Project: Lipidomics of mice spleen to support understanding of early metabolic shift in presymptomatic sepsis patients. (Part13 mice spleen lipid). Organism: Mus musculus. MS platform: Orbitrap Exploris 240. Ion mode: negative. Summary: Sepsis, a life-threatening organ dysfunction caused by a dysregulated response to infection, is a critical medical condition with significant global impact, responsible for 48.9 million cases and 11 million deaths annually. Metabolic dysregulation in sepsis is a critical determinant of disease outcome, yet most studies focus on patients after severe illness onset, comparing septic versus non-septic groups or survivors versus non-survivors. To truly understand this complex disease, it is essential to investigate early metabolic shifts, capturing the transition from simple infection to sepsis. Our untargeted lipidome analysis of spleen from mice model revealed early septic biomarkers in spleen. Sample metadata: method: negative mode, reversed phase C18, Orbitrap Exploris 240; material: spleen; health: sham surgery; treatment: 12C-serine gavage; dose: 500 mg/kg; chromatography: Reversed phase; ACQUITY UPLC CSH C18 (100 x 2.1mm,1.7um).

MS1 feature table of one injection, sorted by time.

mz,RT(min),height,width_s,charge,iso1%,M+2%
1160.051,13.05,2.0e5,6,1,96,-
804.107,13.05,1.9e5,4,1,63,33
1038.197,13.05,1.1e5,6,1,66,62
1001.172,13.07,7.8e5,7,1,91,109
970.191,13.07,3.8e5,7,1,43,17
1162.051,13.07,2.4e5,7,1,65,44
1152.020,13.07,2.0e5,7,1,107,84
1057.090,13.07,1.3e5,7,1,73,-
1055.093,13.07,1.2e5,7,-,-,-
1024.178,13.07,1.2e5,7,-,-,-
718.539,13.08,2.3e5,7,1,50,-
1033.188,13.08,1.9e5,7,1,48,-
1088.154,13.08,1.7e5,9,-,-,-
859.625,13.08,1.5e5,10,-,-,-
1150.022,13.08,1.5e5,6,1,90,-
1090.154,13.08,1.5e5,8,-,-,-
728.560,13.08,1.4e5,8,1,62,-
297.869,13.09,1.3e5,149,-,-,-
218.817,13.09,1.2e5,32,-,-,-
220.814,13.09,1.0e5,32,-,-,-
1252.104,13.10,1.1e5,6,1,65,70
616.224,13.11,1.4e5,5,1,42,52
1118.209,13.12,2.4e5,5,-,-,-
1178.194,13.12,1.5e5,5,1,94,86
1233.193,13.12,1.2e5,5,1,87,-
754.338,13.12,1.1e5,4,-,-,-
752.341,13.12,1.0e5,6,1,57,-
928.080,13.13,1.6e5,3,-,-,-
926.083,13.13,1.5e5,3,-,-,-
938.109,13.13,1.4e5,3,-,-,-
607.328,13.13,1.3e5,6,-,-,-
1292.167,13.13,1.2e5,6,1,75,-
683.172,13.14,1.8e5,3,-,-,-
917.185,13.14,1.8e5,3,1,73,53
776.560,13.15,4.8e5,4,1,48,-
339.200,13.15,3.2e5,20,-,-,-
1236.146,13.15,1.9e5,4,1,74,-
421.226,13.15,1.3e5,11,-,-,-
1240.142,13.16,5.0e5,5,-,-,-
868.645,13.16,3.2e5,5,-,-,-
1213.159,13.16,2.9e5,3,-,-,-
1201.190,13.17,6.1e5,5,-,-,-
1203.131,13.17,5.3e5,7,1,81,-
1238.143,13.17,4.2e5,7,-,-,-
1215.107,13.17,4.1e5,6,-,-,-
1242.138,13.17,3.5e5,5,-,-,-
858.622,13.17,3.4e5,16,-,-,-
203.074,13.19,6.5e5,5,-,-,-
201.071,13.19,4.6e5,5,-,-,-
752.560,13.19,3.7e5,7,1,66,-
1214.101,13.19,3.3e5,6,-,-,-
1202.130,13.19,2.7e5,8,-,-,-
790.597,13.19,2.6e5,7,-,-,-
884.636,13.19,2.6e5,5,-,-,-
440.889,13.19,2.5e5,181,-,-,-
1124.262,13.19,2.4e5,4,-,-,-
1216.102,13.20,6.0e5,6,1,83,77
1211.265,13.20,3.2e5,5,-,-,-
1119.195,13.20,3.1e5,5,-,-,-
288.936,13.20,2.8e5,162,-,-,-
1212.158,13.20,2.3e5,19,-,-,-
372.901,13.20,2.1e5,73,-,-,-
1153.191,13.21,4.3e5,5,-,-,-
954.122,13.21,4.2e5,5,-,-,-
936.112,13.21,4.1e5,5,-,-,-
1213.257,13.21,4.0e5,3,1,77,47
1239.142,13.21,3.5e5,6,-,-,-
227.492,13.21,3.3e5,5,-,-,-
1144.154,13.21,3.0e5,5,1,73,-
802.514,13.21,2.3e5,5,-,-,-
1063.138,13.22,6.5e5,7,1,71,52
1061.138,13.22,5.0e5,6,-,-,-
1241.141,13.22,3.8e5,6,-,-,-
1087.216,13.22,3.3e5,3,-,-,-
636.558,13.22,3.1e5,3,-,-,-
874.512,13.22,2.8e5,3,-,-,-
1037.196,13.22,2.6e5,3,-,-,-
880.530,13.22,2.6e5,3,-,-,-
1039.198,13.23,2.8e5,2,-,-,-
991.204,13.24,2.9e5,3,1,100,-
1110.117,13.24,1.9e5,3,1,66,71
662.572,13.25,5.4e5,4,1,41,-
1381.856,13.25,4.0e5,4,1,77,35
764.560,13.25,3.1e5,3,1,49,-
1001.105,13.25,1.2e5,3,-,-,-
1201.117,13.26,2.4e5,3,-,-,-
652.543,13.26,2.0e5,3,-,-,-
1088.131,13.27,5.8e5,7,1,44,-
843.661,13.27,5.1e5,4,1,45,-
493.242,13.27,3.7e5,14,-,-,-
1213.156,13.27,2.5e5,16,-,-,-
846.562,13.27,2.3e5,4,1,43,-
368.889,13.27,9.8e4,8,-,-,-
1162.218,13.28,6.6e5,4,1,97,59
1161.218,13.28,5.4e5,3,-,-,-
820.585,13.28,4.3e5,5,1,52,-
794.569,13.28,3.9e5,5,1,66,-
221.025,13.28,3.3e5,22,-,-,-
256.955,13.28,2.4e5,22,-,-,-
1355.842,13.28,2.3e5,3,-,-,-
1223.183,13.28,2.2e5,6,1,72,-
504.135,13.28,1.7e5,15,-,-,-
1221.184,13.28,1.7e5,13,1,107,-
1030.183,13.29,7.7e5,6,1,71,-
857.675,13.29,5.6e5,5,1,54,17
817.644,13.29,4.8e5,5,1,70,-
1292.168,13.29,3.8e5,25,1,79,53
210.950,13.29,3.1e5,13,-,-,-
261.892,13.29,1.8e5,20,-,-,-
512.166,13.29,1.6e5,14,-,-,-
925.663,13.29,1.3e5,4,-,-,-
618.221,13.29,1.2e5,12,-,-,-
965.128,13.29,1.0e5,3,-,-,-
1005.168,13.30,6.9e5,3,-,-,-
1084.182,13.30,2.6e5,7,-,-,-
1024.178,13.30,2.5e5,4,-,-,-
949.163,13.30,2.5e5,6,1,95,89
1040.208,13.30,1.3e5,6,-,-,-
868.643,13.30,1.3e5,6,-,-,-
1159.166,13.30,1.3e5,11,1,73,-
770.570,13.32,8.5e5,5,1,46,13
842.628,13.32,8.3e5,4,1,37,38
920.643,13.32,5.1e5,4,1,58,-
869.646,13.32,4.9e5,3,1,39,-
1289.171,13.32,4.5e5,16,1,90,-
804.590,13.32,3.5e5,5,1,76,20
1041.200,13.32,1.6e5,10,1,60,53
838.557,13.32,1.2e5,6,-,-,-
207.837,13.33,2.0e5,18,-,-,-
607.328,13.33,1.8e5,14,1,40,-
341.049,13.33,1.7e5,20,-,-,-
217.865,13.33,1.3e5,12,-,-,-
215.868,13.34,1.6e5,16,-,-,-
255.822,13.34,1.4e5,13,-,-,-
705.578,13.34,1.2e5,3,-,-,-
688.588,13.35,4.4e5,5,1,45,-
219.845,13.35,3.3e5,20,-,-,-
502.138,13.35,2.7e5,16,-,-,-
205.840,13.35,2.5e5,13,-,-,-
492.109,13.35,1.6e5,14,-,-,-
616.224,13.35,1.2e5,7,1,63,-
221.842,13.36,2.6e5,19,-,-,-
299.002,13.36,2.2e5,21,-,-,-
626.548,13.36,1.3e5,4,-,-,-
1251.105,13.36,1.1e5,3,-,-,-
1291.170,13.37,5.3e5,16,-,-,-
1234.190,13.37,2.9e5,9,-,-,-
446.905,13.37,1.9e5,8,-,-,-
1236.152,13.37,1.8e5,11,1,77,-
263.889,13.37,1.5e5,9,-,-,-
1162.219,13.38,4.9e5,4,1,98,75
609.557,13.38,3.7e5,8,1,54,-
1094.151,13.38,3.2e5,5,1,52,51
1156.184,13.38,3.0e5,7,1,72,-
1093.152,13.38,2.5e5,6,-,-,-
1097.160,13.38,2.1e5,3,-,-,-
1239.168,13.38,1.9e5,19,-,-,-
1115.057,13.38,1.7e5,8,-,-,-
599.528,13.38,1.6e5,7,-,-,-
377.272,13.38,1.5e5,20,-,-,-
796.585,13.38,1.5e5,13,-,-,-
316.948,13.38,1.4e5,17,-,-,-
205.988,13.38,1.3e5,9,-,-,-
1242.167,13.38,1.2e5,10,-,-,-
252.997,13.38,1.1e5,12,-,-,-
792.612,13.39,8.6e5,6,1,58,-
1160.055,13.39,4.8e5,5,-,-,-
1161.218,13.39,3.9e5,3,-,-,-
1170.085,13.39,3.0e5,6,1,89,87
1250.104,13.39,1.8e5,7,-,-,-
1098.208,13.39,1.6e5,4,-,-,-
346.018,13.39,1.1e5,12,-,-,-
935.111,13.40,7.8e5,6,1,89,80
1161.055,13.40,6.0e5,4,1,93,89
1180.207,13.40,5.4e5,14,1,56,40
1214.155,13.40,3.3e5,13,-,-,-
843.659,13.40,3.2e5,5,-,-,-
908.532,13.40,2.0e5,4,1,87,-
1252.103,13.40,1.9e5,14,1,85,-
860.600,13.40,1.7e5,4,-,-,-
1150.025,13.40,1.7e5,5,1,76,-
343.994,13.40,1.5e5,21,-,-,-
1174.193,13.40,1.4e5,7,-,-,-
1224.181,13.40,1.4e5,4,-,-,-
257.819,13.40,1.2e5,19,-,-,-
677.544,13.40,1.2e5,9,-,-,-
1085.128,13.41,8.7e5,14,1,105,-
203.082,13.41,4.4e5,5,-,-,-
953.123,13.41,3.6e5,5,1,55,84
1152.024,13.41,3.6e5,5,1,65,-
914.550,13.41,3.1e5,5,1,84,-
203.074,13.41,2.9e5,6,-,-,-
828.590,13.41,2.4e5,3,-,-,-
1240.168,13.41,2.2e5,12,-,-,-
1117.056,13.41,1.8e5,5,-,-,-
836.533,13.42,1.9e5,4,-,-,-
229.920,13.42,1.4e5,13,-,-,-
1020.222,13.44,6.4e5,3,-,-,-
996.261,13.45,4.3e5,3,1,84,-
995.259,13.45,4.0e5,3,-,-,-
1022.219,13.45,3.2e5,3,-,-,-
910.654,13.45,2.9e5,5,-,-,-
1178.775,13.45,2.6e5,4,1,65,-
494.106,13.45,1.1e5,7,-,-,-
818.628,13.46,2.3e5,8,1,57,-
219.892,13.46,1.1e5,6,-,-,-
692.339,13.47,6.6e5,4,-,-,-
378.918,13.47,2.7e5,31,-,-,-
1024.177,13.48,7.2e5,5,-,-,-
624.557,13.48,3.1e5,3,-,-,-
310.931,13.48,2.7e5,64,-,-,-
371.900,13.48,1.6e5,8,-,-,-
1204.099,13.48,1.6e5,3,-,-,-
368.889,13.48,1.4e5,9,-,-,-
259.934,13.48,1.2e5,18,-,-,-
1154.187,13.49,6.4e5,5,-,-,-
1037.195,13.49,6.1e5,3,1,79,81
972.188,13.49,3.7e5,3,-,-,-
1055.091,13.49,3.0e5,4,1,67,97
1215.142,13.49,2.3e5,5,1,94,57
923.149,13.49,2.0e5,3,-,-,-
508.876,13.49,1.6e5,11,-,-,-
1139.080,13.49,1.5e5,2,-,-,-
514.893,13.49,1.4e5,17,-,-,-
492.362,13.49,1.2e5,8,-,-,-
1312.068,13.49,1.1e5,5,-,-,-
702.544,13.50,3.6e5,3,-,-,-
1205.100,13.50,2.7e5,3,1,74,-
1101.173,13.50,2.3e5,6,1,94,-
1126.176,13.50,2.2e5,6,1,98,-
582.881,13.50,1.2e5,7,-,-,-
894.658,13.51,2.3e5,5,-,-,-
868.643,13.52,3.3e5,4,1,47,-
848.578,13.52,3.0e5,4,-,-,-
1267.228,13.52,2.1e5,6,1,70,-
226.966,13.52,1.7e5,14,-,-,-
1211.156,13.52,1.6e5,3,-,-,-
446.905,13.52,1.4e5,7,-,-,-
1042.121,13.53,7.7e5,3,1,66,45
1040.122,13.53,6.4e5,3,1,99,-
1032.091,13.53,5.6e5,3,1,82,48
964.210,13.53,5.4e5,3,-,-,-
1031.095,13.53,5.1e5,3,-,-,-
1030.094,13.53,4.1e5,3,-,-,-
595.122,13.53,3.2e5,3,-,-,-
796.546,13.53,2.4e5,3,-,-,-
576.863,13.53,1.2e5,7,-,-,-
834.189,13.54,3.3e5,3,-,-,-
1265.228,13.54,1.7e5,3,-,-,-
461.116,13.54,1.2e5,3,-,-,-
1130.173,13.57,8.5e5,3,1,55,-
1128.176,13.57,7.5e5,5,1,87,-
872.683,13.57,4.3e5,3,-,-,-
814.641,13.57,1.5e5,3,-,-,-
921.149,13.58,4.0e5,3,1,52,-
949.162,13.58,3.9e5,3,-,-,-
1040.203,13.58,2.3e5,3,-,-,-
1072.167,13.59,4.6e5,6,1,71,-
1071.167,13.59,3.9e5,7,-,-,-
754.575,13.59,2.9e5,6,-,-,-
909.636,13.59,2.9e5,5,-,-,-
846.562,13.59,2.4e5,6,-,-,-
987.631,13.60,8.7e5,5,1,46,-
1055.620,13.60,5.3e5,5,1,51,-
1277.204,13.60,5.2e5,5,-,-,-
874.665,13.60,5.2e5,5,1,49,-
1061.637,13.60,5.1e5,5,-,-,-
942.647,13.60,4.3e5,4,-,-,-
1325.192,13.60,3.9e5,5,1,52,-
227.496,13.60,3.2e5,5,-,-,-
1009.622,13.60,3.2e5,5,1,77,-
1159.166,13.60,3.0e5,8,-,-,-
1324.189,13.60,2.9e5,5,-,-,-
1322.187,13.60,2.6e5,5,-,-,-
1123.607,13.60,2.4e5,6,-,-,-
1132.133,13.60,2.1e5,4,-,-,-
203.074,13.61,6.5e5,5,-,-,-
1016.724,13.61,5.7e5,4,1,52,-
877.215,13.61,5.1e5,3,1,77,77
915.632,13.61,4.6e5,5,1,65,49
1221.181,13.61,3.2e5,5,-,-,-
1198.288,13.62,3.8e5,3,-,-,-
201.071,13.62,3.5e5,7,-,-,-
983.618,13.62,2.9e5,6,1,83,-
1288.275,13.62,2.7e5,5,-,-,-
1133.135,13.62,2.6e5,4,-,-,-
1002.597,13.62,2.6e5,5,-,-,-
1286.281,13.62,2.4e5,3,-,-,-
941.635,13.62,2.3e5,5,-,-,-
834.621,13.63,4.3e5,3,1,51,-
1323.189,13.63,3.2e5,4,-,-,-
1062.638,13.63,2.8e5,5,-,-,-
861.183,13.64,6.3e5,3,1,81,78
594.123,13.64,4.9e5,5,-,-,-
595.121,13.64,3.5e5,4,-,-,-
935.112,13.64,3.2e5,3,-,-,-
909.226,13.64,2.9e5,3,-,-,-
821.630,13.64,2.8e5,3,-,-,-
639.127,13.64,2.1e5,4,-,-,-
593.122,13.65,7.3e5,5,-,-,-
1253.149,13.65,6.9e5,6,-,-,-
1097.201,13.65,5.3e5,8,-,-,-
860.638,13.65,5.2e5,7,-,-,-
1252.148,13.65,5.2e5,9,-,-,-
970.227,13.65,3.1e5,3,-,-,-
1181.184,13.65,2.9e5,9,1,61,-
1315.158,13.65,2.1e5,2,-,-,-
889.196,13.65,1.5e5,3,-,-,-
833.189,13.65,1.5e5,2,-,-,-
1161.225,13.66,7.1e5,5,1,92,-
1151.188,13.66,7.0e5,5,1,84,-
1098.201,13.66,6.5e5,5,1,95,85
657.512,13.66,4.0e5,3,-,-,-
730.574,13.66,3.2e5,8,1,51,-
1009.130,13.66,2.7e5,3,-,-,-
729.474,13.66,2.7e5,3,1,56,-
1087.217,13.66,1.2e5,3,-,-,-
1160.237,13.67,4.8e5,3,-,-,-
1159.238,13.67,4.0e5,3,-,-,-
728.341,13.67,3.3e5,3,1,34,82
738.369,13.67,2.6e5,3,-,-,-
210.950,13.67,2.1e5,16,-,-,-
1227.225,13.67,2.0e5,3,1,110,-
740.367,13.67,1.9e5,3,-,-,-
239.949,13.67,1.4e5,10,-,-,-
725.499,13.67,1.2e5,3,-,-,-
225.897,13.67,1.2e5,15,-,-,-
1277.095,13.69,4.4e5,6,1,110,-
221.025,13.69,2.8e5,16,-,-,-
491.359,13.69,2.5e5,46,1,45,-
1213.158,13.69,1.9e5,6,1,83,-
830.605,13.69,1.2e5,3,-,-,-
1240.169,13.69,1.1e5,5,-,-,-
493.242,13.70,2.1e5,9,1,36,-
883.690,13.70,1.4e5,3,-,-,-
844.606,13.70,1.2e5,5,-,-,-
1211.154,13.70,9.9e4,8,1,100,-
780.591,13.71,7.5e5,5,1,52,15
219.845,13.71,2.5e5,15,-,-,-
886.653,13.71,2.3e5,5,1,43,-
256.955,13.71,1.7e5,16,-,-,-
848.577,13.71,1.4e5,4,1,55,-
341.049,13.71,1.3e5,16,-,-,-
755.579,13.71,1.2e5,5,-,-,-
806.605,13.72,1.5e5,5,1,71,-
769.622,13.73,1.9e5,4,1,45,-
733.543,13.73,1.5e5,3,-,-,-
804.372,13.73,1.3e5,3,-,-,-
806.369,13.73,1.1e5,4,-,-,-
1076.117,13.74,5.7e5,4,1,76,70
1065.222,13.74,5.0e5,4,1,96,86
1074.116,13.74,3.9e5,4,1,93,-
1084.147,13.74,3.2e5,3,-,-,-
936.669,13.74,2.3e5,5,1,57,-
1206.059,13.74,1.8e5,3,1,97,71
1066.089,13.74,1.6e5,3,1,75,77
1205.060,13.74,1.4e5,3,-,-,-
1064.090,13.74,1.2e5,3,1,82,-
1440.079,13.74,1.1e5,3,1,121,-
1296.115,13.75,1.3e5,3,1,90,-
1040.122,13.76,6.3e5,5,1,83,101
964.211,13.76,4.1e5,5,-,-,-
1050.150,13.76,3.8e5,4,1,103,76
978.231,13.76,3.8e5,3,1,77,33
1032.091,13.76,3.0e5,4,1,63,54
715.574,13.76,1.9e5,4,-,-,-
661.110,13.76,1.5e5,4,-,-,-
910.652,13.76,1.4e5,3,-,-,-
343.994,13.76,1.3e5,15,-,-,-
1250.113,13.76,1.1e5,6,1,65,-
1155.189,13.77,5.5e5,5,1,53,-
1180.208,13.77,4.5e5,4,1,52,-
977.230,13.77,3.6e5,4,-,-,-
521.083,13.77,3.1e5,4,1,41,-
1390.002,13.77,3.0e5,9,1,94,74
861.184,13.77,2.5e5,4,-,-,-
862.185,13.77,2.4e5,3,1,71,36
1031.093,13.77,2.0e5,5,-,-,-
1030.092,13.77,1.7e5,4,-,-,-
1431.122,13.77,1.4e5,13,-,-,-
662.110,13.77,1.2e5,3,-,-,-
1427.117,13.77,1.2e5,10,-,-,-
221.889,13.77,1.2e5,7,-,-,-
1204.100,13.77,1.1e5,3,-,-,-
221.842,13.79,1.7e5,15,-,-,-
1389.004,13.79,1.5e5,9,-,-,-
1398.033,13.79,1.5e5,7,-,-,-
1193.099,13.79,1.4e5,9,1,72,-
229.921,13.79,1.0e5,15,-,-,-
207.837,13.80,2.1e5,12,-,-,-
205.840,13.80,1.6e5,14,-,-,-
215.868,13.80,1.3e5,15,-,-,-
300.902,13.80,1.0e5,14,-,-,-
949.163,13.81,4.8e5,5,1,90,90
1039.215,13.81,4.3e5,6,1,83,78
1077.188,13.81,1.9e5,5,1,57,-
1176.104,13.81,1.9e5,4,1,58,-
1075.189,13.81,1.6e5,5,1,78,-
912.670,13.81,1.4e5,5,1,41,-
1174.109,13.81,1.3e5,5,1,109,-
